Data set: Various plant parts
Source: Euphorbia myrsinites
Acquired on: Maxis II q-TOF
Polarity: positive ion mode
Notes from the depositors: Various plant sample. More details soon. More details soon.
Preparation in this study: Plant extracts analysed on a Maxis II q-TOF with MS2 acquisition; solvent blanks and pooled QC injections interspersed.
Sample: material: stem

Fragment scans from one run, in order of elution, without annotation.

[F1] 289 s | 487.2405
peaks = [(157.1019,19.4),(221.1343,18.7),(235.1503,97.4),(237.1644,20.1),(251.1451,19.7),(253.1614,19.4),(263.1453,63.1),(265.1617,100.0),(266.1646,25.8),(281.1570,26.6),(283.1711,29.2),(293.1542,67.6),(294.1587,28.3),(311.1643,23.6)]

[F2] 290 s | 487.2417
peaks = [(157.1030,18.3),(173.0985,27.5),(223.1499,22.7),(235.1526,84.0),(247.1504,27.4),(251.1465,30.8),(263.1453,51.1),(265.1592,100.0),(281.1927,22.0),(283.1691,28.7),(293.1563,83.5),(294.1618,29.7),(311.1650,30.2),(487.2376,24.6)]

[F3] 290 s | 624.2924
peaks = [(173.0973,14.4),(223.1498,15.4),(251.1461,20.7),(263.1465,33.5),(265.1618,53.9),(275.1451,15.6),(281.1545,14.6),(283.1709,16.5),(293.1556,100.0),(294.1586,21.7),(311.1666,26.9),(353.1757,17.3),(399.1656,31.0),(459.1839,17.5)]

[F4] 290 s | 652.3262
peaks = [(124.0411,46.4),(221.1351,10.8),(223.1508,10.8),(235.1506,22.5),(247.1506,11.5),(251.1460,16.4),(263.1466,53.7),(265.1617,34.4),(281.1561,10.5),(293.1580,100.0),(294.1602,15.7),(311.1669,18.8),(381.2090,18.2),(416.1881,15.7)]

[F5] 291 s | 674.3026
peaks = [(102.0905,4.2),(124.0415,3.0),(146.0232,10.2),(173.0981,2.6),(263.1443,10.0),(265.1606,3.2),(281.1556,3.0),(293.1536,7.8),(311.1674,3.7),(491.2460,2.8),(551.2663,3.6),(614.2733,22.2),(615.2784,7.2),(674.2957,100.0)]

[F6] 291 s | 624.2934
peaks = [(173.0964,14.0),(223.1491,16.9),(235.1511,15.9),(251.1456,19.0),(263.1444,54.4),(265.1609,44.5),(275.1458,13.8),(283.1717,16.7),(293.1549,100.0),(294.1591,22.0),(311.1646,34.2),(353.1746,16.9),(381.2080,14.9),(399.1641,29.4)]

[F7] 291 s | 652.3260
peaks = [(124.0411,35.8),(221.1353,9.6),(223.1506,9.8),(235.1514,20.8),(247.1512,10.4),(251.1460,14.7),(263.1467,48.3),(265.1618,31.6),(281.1566,10.7),(293.1579,100.0),(294.1597,16.3),(311.1672,19.4),(381.2092,19.7),(416.1888,18.3)]

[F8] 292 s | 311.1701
peaks = [(107.0497,35.5),(121.0670,2.4),(131.0878,2.4),(145.0650,2.6),(149.0617,48.9),(150.0649,6.0),(181.0879,100.0),(182.0907,15.9),(237.1510,16.2),(238.1534,4.8),(251.1426,2.3),(281.1545,3.5),(293.1534,2.4),(311.1674,4.5)]

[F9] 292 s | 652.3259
peaks = [(124.0410,39.7),(173.0984,9.9),(221.1353,10.0),(223.1508,9.9),(235.1511,20.0),(247.1509,10.5),(251.1459,14.6),(263.1465,44.6),(265.1617,31.3),(293.1577,100.0),(294.1601,17.0),(311.1671,18.8),(381.2088,19.1),(416.1888,18.2)]

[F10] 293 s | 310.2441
peaks = [(107.0498,29.2),(108.0535,2.5),(149.0615,44.2),(150.0647,2.5),(181.0879,100.0),(182.0912,11.4),(237.1523,18.3),(238.1547,5.1),(310.2406,2.5)]

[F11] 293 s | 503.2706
peaks = [(133.1034,21.5),(237.1677,23.5),(245.1558,95.5),(246.1592,16.7),(253.1618,20.0),(267.1751,40.1),(277.1617,17.9),(295.1708,100.0),(296.1753,24.6),(313.1824,26.7),(355.1915,19.2),(383.2241,15.2),(443.2497,16.9),(503.2655,47.2)]

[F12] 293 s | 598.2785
peaks = [(173.0974,5.8),(223.1495,5.5),(235.1512,7.2),(251.1456,6.6),(263.1439,14.8),(265.1605,16.1),(293.1548,14.9),(295.1657,7.0),(311.1649,5.7),(477.2226,12.0),(509.2130,6.1),(537.2471,100.0),(538.2510,24.2),(598.2696,59.8)]

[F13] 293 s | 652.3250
peaks = [(124.0407,46.7),(173.0984,12.1),(235.1509,26.0),(247.1508,12.4),(251.1455,18.8),(263.1458,54.8),(265.1617,41.0),(275.1453,12.1),(281.1554,12.3),(293.1568,100.0),(294.1597,20.7),(311.1667,24.7),(381.2083,23.6),(416.1887,20.7)]

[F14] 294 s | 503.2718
peaks = [(133.1033,14.9),(237.1676,19.4),(245.1563,57.1),(253.1606,23.3),(265.1586,9.9),(267.1769,60.3),(277.1622,14.2),(295.1708,100.0),(296.1767,24.9),(313.1837,24.3),(355.1941,24.5),(383.2273,11.4),(443.2462,15.8),(503.2667,44.4)]

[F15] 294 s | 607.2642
peaks = [(221.1352,16.4),(223.1509,15.1),(235.1508,22.3),(251.1447,26.3),(263.1448,50.0),(264.1503,15.7),(265.1600,47.6),(275.1439,15.9),(283.1715,16.1),(293.1556,100.0),(294.1600,29.4),(297.1887,15.4),(311.1665,35.6),(399.1641,16.5)]

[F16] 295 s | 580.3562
peaks = [(225.1312,23.9),(237.1694,18.2),(238.1712,18.7),(239.1816,30.5),(249.1659,24.3),(253.1593,34.8),(267.1772,89.6),(268.1794,36.5),(285.1854,22.7),(295.1708,100.0),(296.1734,50.0),(313.1829,59.4),(314.1828,19.3),(397.2405,23.2)]

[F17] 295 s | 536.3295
peaks = [(161.1341,34.1),(209.1349,40.9),(225.1257,19.3),(251.1832,38.3),(269.1931,55.5),(270.1963,27.5),(279.1757,49.3),(280.1780,15.8),(297.1877,100.0),(298.1924,25.3),(315.1971,28.1),(371.2248,17.7),(459.2769,16.8),(519.2977,31.0)]

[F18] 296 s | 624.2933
peaks = [(173.0982,14.4),(223.1505,15.4),(235.1525,19.5),(247.1512,18.0),(251.1448,20.7),(263.1449,49.4),(265.1608,48.0),(283.1727,15.2),(293.1559,100.0),(294.1587,22.2),(311.1658,33.6),(353.1757,17.0),(399.1640,35.6),(459.1865,15.6)]

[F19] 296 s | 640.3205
peaks = [(106.0290,9.9),(124.0404,93.2),(173.0977,32.7),(175.1139,100.0),(239.1446,19.5),(247.1513,15.1),(249.1667,10.0),(265.1617,35.0),(266.1629,10.8),(277.1613,24.7),(295.1704,28.4),(400.1945,9.9),(418.2002,16.9),(640.3116,26.0)]

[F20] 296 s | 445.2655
peaks = [(133.1020,5.0),(135.1182,5.9),(189.1296,8.9),(209.1357,5.8),(237.1661,6.0),(251.1820,22.4),(267.1766,5.5),(269.1914,100.0),(270.1971,19.7),(279.1772,13.8),(295.1707,15.0),(297.1861,25.8),(298.1898,5.3),(357.2441,14.5)]

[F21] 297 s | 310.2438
peaks = [(107.0496,23.9),(149.0616,39.3),(150.0653,3.8),(181.0884,100.0),(182.0917,11.7),(237.1511,21.7),(238.1543,3.3),(310.2400,2.1)]

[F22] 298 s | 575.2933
peaks = [(173.0983,13.6),(235.1508,16.7),(251.1467,21.6),(253.1612,14.9),(263.1450,45.0),(265.1618,49.4),(267.1770,13.7),(283.1716,17.2),(293.1559,100.0),(294.1592,21.3),(295.1711,32.1),(311.1659,30.6),(353.1768,19.3),(367.1916,16.0)]

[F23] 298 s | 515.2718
peaks = [(173.0977,28.0),(251.1806,25.2),(263.1473,37.5),(265.1613,67.5),(267.1765,35.8),(269.1919,29.1),(279.1779,66.1),(283.1699,49.6),(293.1557,100.0),(295.1726,85.0),(297.1862,47.2),(311.1657,47.9),(313.1823,87.0),(515.2665,43.5)]

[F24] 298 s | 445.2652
peaks = [(135.1179,8.6),(189.1294,7.0),(209.1323,7.4),(251.1819,28.6),(252.1813,5.5),(267.1749,7.6),(269.1925,100.0),(270.1966,23.2),(279.1770,11.8),(295.1709,10.0),(297.1873,29.6),(357.2442,16.6),(358.2466,5.2),(385.2385,5.7)]

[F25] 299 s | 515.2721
peaks = [(151.1127,23.9),(173.0986,22.5),(251.1844,23.2),(263.1448,25.5),(265.1613,45.7),(267.1786,39.2),(279.1753,56.9),(283.1715,36.2),(293.1570,53.5),(295.1710,100.0),(297.1879,38.4),(311.1668,28.9),(313.1819,96.9),(515.2653,29.5)]

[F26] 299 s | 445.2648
peaks = [(135.1185,5.6),(173.1369,6.2),(189.1310,6.7),(209.1333,6.1),(251.1817,21.6),(267.1758,5.7),(269.1921,100.0),(270.1959,21.8),(279.1770,13.7),(295.1721,10.9),(297.1882,22.7),(298.1887,5.7),(357.2428,14.0),(385.2395,5.5)]

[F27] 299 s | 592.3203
peaks = [(235.1509,18.0),(251.1461,18.1),(263.1453,38.4),(265.1607,44.4),(283.1722,19.3),(293.1559,100.0),(294.1588,22.4),(295.1699,29.8),(311.1663,37.4),(313.1829,12.8),(353.1777,28.7),(367.1922,18.6),(381.2076,17.9),(515.2668,14.0)]

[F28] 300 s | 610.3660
peaks = [(235.1497,18.1),(237.1292,10.5),(251.1809,13.8),(269.1916,20.8),(279.1763,52.2),(280.1797,11.3),(297.1861,100.0),(298.1898,20.2),(315.2000,14.4),(339.1982,9.6),(385.2385,10.4),(505.2813,29.3),(549.2497,10.1),(575.3234,15.8)]

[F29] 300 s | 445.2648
peaks = [(107.0507,5.5),(135.1174,7.0),(189.1305,7.3),(209.1350,6.2),(251.1820,25.5),(252.1848,7.3),(269.1925,100.0),(270.1953,23.5),(279.1771,12.8),(295.1729,10.4),(297.1862,24.1),(298.1919,4.9),(357.2453,15.1),(427.2470,4.9)]

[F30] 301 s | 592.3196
peaks = [(235.1491,20.6),(251.1469,17.5),(263.1457,36.4),(265.1607,44.7),(267.1767,19.3),(283.1713,18.0),(293.1564,100.0),(294.1596,17.8),(295.1713,45.7),(311.1657,30.1),(313.1804,14.7),(353.1773,21.8),(367.1930,15.5),(381.2081,13.8)]

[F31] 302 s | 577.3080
peaks = [(133.1022,16.2),(195.1197,15.4),(237.1665,23.6),(253.1609,37.1),(263.1459,14.7),(265.1609,28.7),(267.1766,52.4),(277.1604,15.0),(285.1860,14.3),(293.1558,22.1),(295.1716,100.0),(296.1751,23.6),(313.1823,28.5),(355.1923,18.8)]

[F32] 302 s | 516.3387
peaks = [(151.1138,32.0),(251.1811,16.8),(265.1615,19.3),(267.1768,44.2),(269.1914,14.4),(277.1609,16.5),(279.1761,27.5),(283.1731,17.0),(285.1873,15.2),(295.1713,100.0),(296.1752,15.5),(297.1872,24.8),(313.1818,84.4),(314.1837,19.5)]

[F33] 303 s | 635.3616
peaks = [(88.0769,100.0),(124.0411,41.8),(133.0878,45.4),(175.1124,52.3),(177.1123,48.5),(253.1248,90.9),(263.1414,37.5),(265.1589,33.4),(291.2297,33.8),(293.1587,100.0),(295.1709,86.0),(311.1682,44.2),(313.1829,43.9),(617.4271,35.9)]

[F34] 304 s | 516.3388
peaks = [(151.1135,28.2),(175.0769,14.8),(251.1820,15.5),(265.1613,20.7),(267.1757,44.9),(277.1597,13.2),(279.1775,26.1),(283.1735,15.4),(285.1871,13.6),(295.1714,100.0),(296.1747,26.3),(297.1857,24.3),(313.1820,88.1),(314.1847,21.4)]

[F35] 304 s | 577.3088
peaks = [(133.1029,21.0),(181.1042,10.1),(195.1187,14.0),(237.1665,19.9),(253.1608,30.4),(265.1607,24.2),(267.1770,42.1),(277.1613,11.9),(285.1876,12.7),(293.1567,15.5),(295.1721,100.0),(296.1752,15.5),(313.1814,25.6),(355.1925,16.3)]

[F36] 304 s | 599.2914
peaks = [(133.1024,8.4),(237.1663,13.4),(253.1616,12.3),(265.1622,13.8),(267.1751,21.6),(295.1714,55.6),(296.1728,8.7),(313.1821,11.7),(503.2671,12.0),(525.2458,9.1),(537.2556,14.5),(539.2603,16.2),(597.2694,23.7),(599.2847,100.0)]

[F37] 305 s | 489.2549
peaks = [(133.1014,24.8),(195.1213,14.6),(225.1638,17.6),(237.1688,17.1),(253.1606,25.6),(265.1592,22.7),(267.1761,50.4),(277.1626,16.0),(295.1711,100.0),(296.1762,33.8),(313.1852,19.0),(355.1924,22.2),(429.2338,13.0),(489.2519,46.1)]

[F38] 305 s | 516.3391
peaks = [(151.1151,22.8),(251.1803,11.9),(265.1607,15.9),(267.1769,40.5),(269.1909,14.4),(277.1606,13.3),(279.1770,29.9),(285.1877,21.2),(295.1717,100.0),(296.1744,24.2),(297.1872,28.8),(313.1820,91.0),(314.1863,20.1),(463.2838,13.3)]

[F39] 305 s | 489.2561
peaks = [(133.1028,21.7),(237.1659,27.7),(253.1581,20.2),(265.1604,15.8),(267.1760,48.5),(277.1630,13.4),(295.1715,100.0),(296.1732,25.1),(313.1805,18.5),(327.1989,11.2),(355.1877,10.9),(369.2055,15.7),(429.2302,12.8),(489.2488,40.6)]

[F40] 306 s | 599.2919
peaks = [(237.1675,11.0),(253.1600,13.7),(265.1616,13.7),(267.1768,28.3),(295.1729,49.5),(296.1751,10.2),(313.1807,11.9),(377.1730,10.4),(503.2642,12.4),(525.2468,15.9),(537.2477,11.2),(539.2604,16.0),(597.2739,13.7),(599.2856,100.0)]

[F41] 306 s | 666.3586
peaks = [(88.0754,9.1),(175.1138,100.0),(176.1175,12.8),(245.1561,50.5),(246.1594,8.4),(265.1601,14.6),(283.1704,12.5),(293.1559,34.4),(294.1593,8.3),(311.1663,23.9),(381.2076,18.5),(441.2308,10.0),(469.2615,18.0),(529.2792,24.6)]

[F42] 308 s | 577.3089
peaks = [(133.1021,22.9),(195.1190,18.3),(225.1304,13.0),(237.1654,23.9),(249.1660,12.7),(253.1612,36.8),(265.1605,21.5),(267.1767,48.6),(277.1606,17.4),(285.1862,11.3),(295.1717,100.0),(296.1744,20.6),(313.1820,29.1),(355.1923,18.6)]

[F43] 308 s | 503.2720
peaks = [(133.1024,22.8),(177.1288,10.2),(237.1657,22.4),(253.1614,19.5),(265.1609,19.3),(267.1753,44.6),(277.1618,10.7),(295.1716,100.0),(296.1758,19.7),(313.1814,21.0),(355.1928,20.3),(383.2236,12.3),(443.2442,13.9),(503.2654,50.3)]

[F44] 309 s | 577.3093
peaks = [(133.1019,23.2),(195.1189,15.8),(225.1298,10.9),(237.1658,24.2),(249.1654,10.8),(253.1609,33.8),(265.1606,19.0),(267.1766,53.1),(277.1603,17.8),(285.1866,15.2),(295.1715,100.0),(296.1757,19.7),(313.1816,23.1),(355.1912,19.5)]

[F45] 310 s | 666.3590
peaks = [(175.1143,100.0),(176.1174,12.6),(245.1565,56.7),(246.1595,10.8),(265.1607,13.2),(283.1714,9.2),(293.1561,32.3),(311.1666,23.6),(381.2081,22.5),(399.2183,11.5),(441.2286,11.7),(469.2597,19.1),(529.2812,29.4),(530.2847,10.0)]

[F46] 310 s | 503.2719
peaks = [(133.1030,20.7),(195.1182,10.1),(237.1650,22.3),(253.1609,23.9),(265.1612,21.4),(267.1766,48.2),(277.1607,15.3),(295.1714,100.0),(296.1752,21.9),(313.1811,19.2),(355.1902,17.3),(383.2215,13.0),(443.2464,12.3),(503.2657,43.3)]

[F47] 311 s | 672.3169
peaks = [(263.1455,5.0),(293.1541,6.5),(311.1656,2.7),(491.2430,13.3),(492.2409,3.1),(523.2280,2.6),(551.2618,63.1),(552.2644,22.1),(553.2697,4.7),(611.2837,100.0),(611.3657,3.0),(612.2895,35.0),(613.2897,8.3),(672.3078,53.8)]

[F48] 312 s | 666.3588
peaks = [(175.1143,100.0),(176.1171,13.3),(245.1565,58.7),(246.1592,10.7),(265.1607,13.9),(283.1714,8.8),(293.1556,30.7),(311.1663,24.3),(381.2081,21.8),(399.2177,11.9),(441.2284,12.5),(469.2599,20.6),(529.2811,30.2),(530.2828,10.1)]

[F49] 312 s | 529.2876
peaks = [(173.0971,17.2),(175.1137,90.0),(245.1558,100.0),(251.1448,18.0),(253.1593,19.6),(263.1448,24.5),(265.1625,44.0),(267.1761,26.9),(283.1706,19.3),(293.1562,48.4),(295.1711,62.3),(311.1647,28.1),(313.1801,17.1),(381.2080,29.4)]

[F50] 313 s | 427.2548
peaks = [(133.1015,27.6),(173.1329,13.3),(209.1362,18.7),(223.1513,22.5),(237.1647,22.5),(251.1816,86.8),(253.1584,13.3),(267.1771,28.5),(279.1762,100.0),(280.1812,21.6),(295.1711,64.7),(297.1878,38.1),(311.2036,13.4),(339.1978,16.5)]

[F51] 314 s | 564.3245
peaks = [(223.1512,36.8),(251.1431,38.1),(263.1437,41.6),(265.1594,43.6),(267.1760,47.8),(281.1558,43.0),(283.1697,100.0),(284.1744,28.4),(285.1877,38.1),(293.1570,82.1),(295.1738,52.1),(311.1664,93.3),(313.1802,50.3),(487.2704,70.0)]

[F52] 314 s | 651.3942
peaks = [(124.0394,47.1),(173.0977,57.8),(175.1133,49.2),(223.1519,29.1),(235.1482,40.4),(247.1504,37.2),(249.1661,28.0),(263.1447,52.0),(265.1601,100.0),(277.1608,58.3),(281.1561,38.1),(293.1555,64.6),(295.1703,46.1),(311.1714,24.1)]

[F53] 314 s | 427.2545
peaks = [(133.1024,36.5),(195.1192,20.1),(223.1513,23.4),(237.1668,34.9),(251.1816,100.0),(253.1609,24.9),(265.1563,12.6),(267.1753,32.0),(269.1934,26.5),(279.1785,97.2),(280.1752,22.3),(295.1714,71.0),(297.1858,35.3),(339.2000,22.7)]

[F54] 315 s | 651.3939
peaks = [(124.0410,55.3),(173.0985,28.4),(175.1155,42.7),(235.1493,40.7),(245.1511,29.6),(247.1520,38.5),(263.1442,89.1),(265.1603,100.0),(277.1589,54.4),(281.1565,37.8),(293.1544,65.4),(295.1716,59.7),(311.1698,28.7),(457.2237,31.4)]

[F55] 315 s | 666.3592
peaks = [(175.1143,100.0),(176.1171,13.8),(245.1563,57.4),(246.1594,10.2),(265.1608,13.8),(283.1704,8.7),(293.1559,31.3),(311.1661,23.3),(381.2078,21.0),(399.2179,10.8),(441.2276,10.8),(469.2597,18.2),(529.2802,25.5),(530.2830,8.5)]

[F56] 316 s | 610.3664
peaks = [(124.0395,45.2),(209.1367,9.4),(235.1457,9.9),(237.1276,10.3),(251.1820,17.4),(269.1911,22.8),(279.1762,53.0),(280.1792,11.2),(297.1866,100.0),(298.1903,20.0),(315.1974,13.2),(385.2386,10.2),(505.2803,28.6),(575.3197,12.1)]

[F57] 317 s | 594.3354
peaks = [(124.0395,11.7),(237.1656,10.4),(253.1587,13.4),(263.1445,39.0),(264.1481,11.4),(265.1605,43.3),(267.1760,31.0),(293.1549,23.7),(295.1710,100.0),(296.1744,21.9),(313.1820,15.1),(355.1908,17.7),(369.2073,10.7),(383.2221,15.0)]

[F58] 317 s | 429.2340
peaks = [(133.1019,23.5),(195.1197,14.3),(237.1655,27.3),(249.1694,15.8),(251.1788,25.9),(253.1608,16.9),(267.1751,56.1),(277.1596,15.1),(279.1770,17.6),(285.1869,14.5),(295.1713,100.0),(296.1725,14.9),(313.1793,15.3),(355.1905,15.1)]

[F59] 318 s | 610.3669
peaks = [(124.0400,100.0),(157.1036,14.8),(185.0983,17.7),(235.1496,12.0),(251.1797,14.7),(269.1903,15.9),(279.1774,54.1),(297.1872,84.7),(298.1897,17.2),(357.2083,10.9),(385.2400,12.5),(399.2163,21.6),(505.2791,28.9),(575.3212,11.6)]

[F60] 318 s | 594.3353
peaks = [(223.1506,13.0),(235.1496,13.3),(253.1605,17.7),(263.1446,44.7),(264.1494,14.8),(265.1601,47.0),(267.1761,33.7),(293.1554,33.3),(295.1707,100.0),(296.1743,19.6),(311.1662,14.0),(313.1794,13.2),(355.1902,14.6),(369.2071,15.3)]

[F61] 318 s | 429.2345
peaks = [(133.1022,37.0),(195.1168,19.3),(225.1683,13.0),(237.1661,27.2),(249.1632,13.0),(251.1802,13.9),(253.1243,15.2),(253.1597,20.2),(265.1636,21.2),(267.1765,55.2),(285.1859,17.1),(295.1709,100.0),(296.1791,22.3),(355.1901,15.9)]

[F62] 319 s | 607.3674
peaks = [(124.0395,97.0),(173.0966,26.5),(263.1461,33.9),(265.1613,63.6),(279.1765,41.2),(283.1743,24.8),(293.1538,100.0),(295.1674,33.2),(297.1855,73.5),(311.1660,65.7),(353.1756,31.0),(381.2093,25.6),(399.2151,36.6),(505.2800,25.6)]

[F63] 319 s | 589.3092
peaks = [(173.0984,16.6),(175.1130,66.2),(223.1489,15.9),(235.1497,17.6),(245.1553,37.4),(251.1454,24.9),(263.1447,57.6),(265.1604,41.8),(283.1701,15.1),(293.1555,100.0),(294.1581,19.0),(311.1655,38.3),(353.1767,17.5),(381.2069,29.9)]

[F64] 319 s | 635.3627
peaks = [(88.0746,95.5),(124.0386,24.9),(173.0989,39.4),(223.1091,26.0),(235.1487,25.9),(253.1252,100.0),(259.1694,24.0),(263.1458,29.0),(265.1599,45.0),(283.1725,24.2),(293.1585,81.7),(295.1674,24.3),(311.1661,40.2),(341.1745,27.3)]

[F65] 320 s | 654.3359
peaks = [(124.0398,86.8),(133.1021,31.3),(195.1193,34.1),(237.1653,42.2),(249.1665,17.7),(253.1610,27.7),(265.1607,32.3),(267.1753,51.9),(277.1612,16.8),(295.1708,100.0),(296.1740,24.6),(297.1872,24.6),(418.1996,49.4),(436.2150,16.9)]

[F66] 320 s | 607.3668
peaks = [(124.0399,41.9),(173.0976,26.6),(235.1507,23.9),(247.1501,21.5),(251.1437,23.9),(263.1475,35.5),(265.1605,50.5),(277.1610,16.6),(293.1553,100.0),(294.1578,18.7),(295.1668,21.5),(311.1648,37.5),(353.1758,16.4),(381.2097,34.1)]

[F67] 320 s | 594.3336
peaks = [(124.0394,18.7),(247.1501,16.9),(253.1591,21.3),(263.1447,88.1),(264.1486,22.5),(265.1598,47.3),(267.1761,30.5),(281.1557,22.2),(293.1550,54.5),(294.1576,17.3),(295.1705,100.0),(311.1680,17.8),(369.2076,17.3),(381.2070,20.6)]

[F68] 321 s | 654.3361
peaks = [(124.0400,72.2),(133.1021,25.9),(195.1184,30.0),(237.1653,39.8),(253.1601,24.2),(265.1612,26.9),(267.1761,51.3),(295.1718,100.0),(296.1746,21.0),(313.1823,16.9),(418.2015,46.7),(436.2125,19.6),(506.2542,15.9),(654.3269,16.2)]

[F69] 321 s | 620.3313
peaks = [(124.0399,100.0),(151.1126,21.2),(161.0993,17.0),(195.1214,15.1),(247.1501,23.4),(255.1769,12.6),(265.1600,38.2),(283.1707,24.0),(293.1553,49.0),(311.1653,76.7),(312.1699,17.8),(434.1955,25.8),(452.2071,42.2),(453.2104,17.9)]

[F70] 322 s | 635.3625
peaks = [(88.0758,73.3),(175.1144,32.5),(211.1129,17.8),(223.1141,32.7),(251.1457,31.8),(253.1237,100.0),(254.1274,16.5),(259.1709,33.0),(263.1527,19.8),(265.1601,33.3),(271.1389,22.3),(283.1699,33.7),(293.1574,65.2),(311.1671,43.6)]

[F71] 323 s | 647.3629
peaks = [(124.0416,73.2),(175.1132,100.0),(245.1539,42.3),(265.1586,30.7),(293.1563,57.4),(297.1896,23.5),(298.1916,40.9),(311.1693,48.5),(325.1708,44.0),(325.1783,29.4),(355.1775,39.9),(381.2035,25.2),(478.2032,32.6),(506.2819,30.2)]

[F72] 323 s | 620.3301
peaks = [(124.0403,100.0),(151.1129,13.6),(161.0973,10.7),(223.1120,8.8),(237.1666,10.3),(247.1496,13.3),(265.1607,37.5),(275.1458,9.4),(283.1715,18.9),(293.1551,47.2),(311.1649,66.0),(312.1666,15.1),(434.1948,30.7),(452.2075,28.4)]

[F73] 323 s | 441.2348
peaks = [(173.0982,18.7),(175.1133,61.2),(235.1492,15.7),(236.1287,14.0),(254.1413,17.7),(263.1429,45.8),(264.1492,16.0),(265.1616,46.2),(293.1559,100.0),(294.1605,24.0),(310.2047,24.7),(311.1674,33.4),(353.1742,20.5),(366.2644,14.2)]

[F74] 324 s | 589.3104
peaks = [(173.0976,16.0),(221.1343,13.1),(223.1496,14.6),(235.1502,20.6),(251.1451,25.7),(263.1450,51.8),(265.1604,47.2),(275.1450,13.5),(283.1706,16.0),(293.1557,100.0),(294.1583,22.1),(311.1655,31.9),(353.1763,19.2),(381.2070,26.1)]

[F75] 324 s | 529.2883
peaks = [(173.0981,26.0),(175.1140,46.1),(223.1503,20.6),(245.1552,34.0),(251.1443,25.2),(263.1449,44.7),(265.1606,58.1),(275.1455,17.3),(281.1554,17.2),(283.1713,35.0),(293.1556,100.0),(294.1585,20.7),(311.1656,45.0),(381.2061,40.7)]

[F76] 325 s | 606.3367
peaks = [(173.0976,16.8),(223.1488,13.6),(235.1493,16.9),(247.1495,12.4),(251.1447,20.2),(263.1446,41.7),(265.1607,43.8),(283.1713,14.2),(293.1557,100.0),(294.1587,22.8),(311.1662,31.1),(353.1759,25.2),(381.2069,35.1),(441.2274,14.4)]

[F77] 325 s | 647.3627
peaks = [(124.0400,37.7),(173.1010,29.3),(175.1140,100.0),(235.1509,19.9),(245.1556,68.8),(265.1569,32.4),(279.1725,18.1),(293.1548,54.1),(297.1874,34.8),(311.1648,29.3),(325.1622,22.6),(355.1712,26.1),(381.2142,18.9),(478.2063,39.3)]

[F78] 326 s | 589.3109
peaks = [(173.0974,14.3),(223.1496,14.6),(235.1502,21.1),(247.1502,14.6),(251.1451,25.0),(263.1449,49.2),(265.1608,47.5),(275.1449,14.4),(283.1707,17.8),(293.1558,100.0),(294.1583,20.9),(311.1665,31.1),(353.1761,21.7),(381.2074,27.3)]

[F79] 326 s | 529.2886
peaks = [(173.0981,33.7),(175.1132,39.5),(223.1499,18.6),(245.1553,32.9),(251.1445,27.5),(263.1445,46.3),(265.1606,62.2),(281.1538,19.4),(283.1708,40.5),(293.1558,100.0),(294.1579,23.6),(311.1661,46.3),(381.2074,41.8),(441.2281,16.2)]

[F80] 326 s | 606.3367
peaks = [(173.0976,15.1),(223.1499,11.7),(235.1504,17.8),(247.1502,12.4),(251.1445,21.7),(263.1451,42.3),(265.1603,44.3),(283.1708,13.2),(293.1558,100.0),(294.1590,21.5),(311.1659,32.4),(353.1762,25.2),(381.2072,35.0),(441.2278,15.6)]

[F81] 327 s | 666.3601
peaks = [(175.1143,100.0),(176.1169,12.8),(245.1563,57.2),(246.1588,10.0),(265.1609,13.5),(283.1715,8.8),(293.1559,30.4),(311.1659,22.7),(381.2077,21.2),(399.2174,11.8),(441.2279,12.2),(469.2601,19.6),(529.2809,32.3),(530.2843,10.3)]

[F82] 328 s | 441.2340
peaks = [(173.0975,13.9),(175.1139,13.4),(221.1353,10.3),(223.1494,12.7),(235.1489,13.8),(247.1488,10.1),(251.1429,20.6),(263.1440,38.5),(265.1604,38.7),(275.1441,11.8),(293.1551,100.0),(294.1598,16.6),(311.1660,23.8),(353.1741,25.0)]

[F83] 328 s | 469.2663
peaks = [(219.1203,10.6),(223.1487,10.7),(247.1501,18.0),(251.1438,20.8),(263.1444,66.9),(264.1479,11.3),(265.1591,26.1),(275.1452,14.8),(281.1527,13.5),(283.1736,11.0),(293.1545,100.0),(294.1580,19.6),(311.1645,13.7),(381.2065,39.3)]

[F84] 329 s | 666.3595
peaks = [(175.1136,100.0),(176.1169,13.2),(245.1555,58.5),(246.1584,9.6),(265.1601,13.8),(283.1708,9.4),(293.1552,31.5),(311.1653,23.4),(381.2069,22.3),(399.2176,10.6),(441.2274,10.0),(469.2582,18.7),(529.2794,24.6),(530.2819,8.4)]

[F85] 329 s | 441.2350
peaks = [(173.0965,18.0),(221.1343,11.6),(223.1491,14.6),(235.1491,17.2),(247.1492,12.1),(251.1439,27.1),(263.1439,41.0),(265.1595,44.5),(281.1550,11.7),(293.1550,100.0),(294.1576,20.9),(311.1648,21.5),(353.1749,29.3),(381.2059,12.4)]

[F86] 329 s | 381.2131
peaks = [(131.0864,7.2),(221.1359,12.3),(223.1485,9.5),(235.1490,30.2),(247.1502,8.6),(248.1206,10.6),(251.1437,25.1),(263.1441,100.0),(264.1465,18.6),(265.1606,26.1),(275.1425,8.0),(293.1550,93.0),(294.1585,20.9),(311.1648,8.4)]

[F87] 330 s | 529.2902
peaks = [(173.0977,31.8),(223.1139,18.5),(223.1495,22.8),(251.1437,26.4),(263.1446,50.1),(265.1605,63.6),(275.1449,16.4),(281.1552,21.5),(283.1711,48.2),(293.1555,100.0),(294.1581,20.9),(311.1654,46.8),(381.2066,36.1),(441.2265,18.5)]

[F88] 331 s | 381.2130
peaks = [(221.1339,15.1),(233.1330,8.6),(235.1492,31.4),(247.1489,9.7),(248.1214,8.8),(251.1440,26.2),(263.1444,100.0),(264.1468,26.6),(265.1595,32.7),(275.1455,9.1),(281.1549,8.5),(293.1548,95.2),(294.1578,18.3),(381.2078,18.6)]

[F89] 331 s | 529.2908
peaks = [(173.0980,27.4),(223.1133,16.3),(223.1499,20.2),(251.1446,24.2),(263.1448,44.0),(265.1605,59.2),(275.1450,16.0),(281.1549,18.6),(283.1706,41.7),(293.1562,100.0),(294.1586,21.5),(311.1658,47.0),(381.2075,39.7),(441.2276,20.4)]

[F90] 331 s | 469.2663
peaks = [(107.0492,10.9),(247.1488,15.8),(251.1446,20.4),(263.1447,64.5),(264.1480,12.3),(265.1596,29.9),(275.1442,18.7),(281.1553,14.2),(293.1545,100.0),(294.1567,23.9),(311.1644,13.8),(351.1957,13.7),(381.2063,44.6),(382.2090,10.5)]

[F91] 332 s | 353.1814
peaks = [(131.0845,12.4),(221.1346,19.8),(223.1501,15.7),(225.1293,12.7),(235.1496,46.4),(236.1529,10.9),(247.1489,14.1),(251.1442,28.3),(263.1450,67.9),(264.1481,24.9),(265.1594,49.6),(293.1538,100.0),(294.1570,22.7),(311.1661,14.5)]
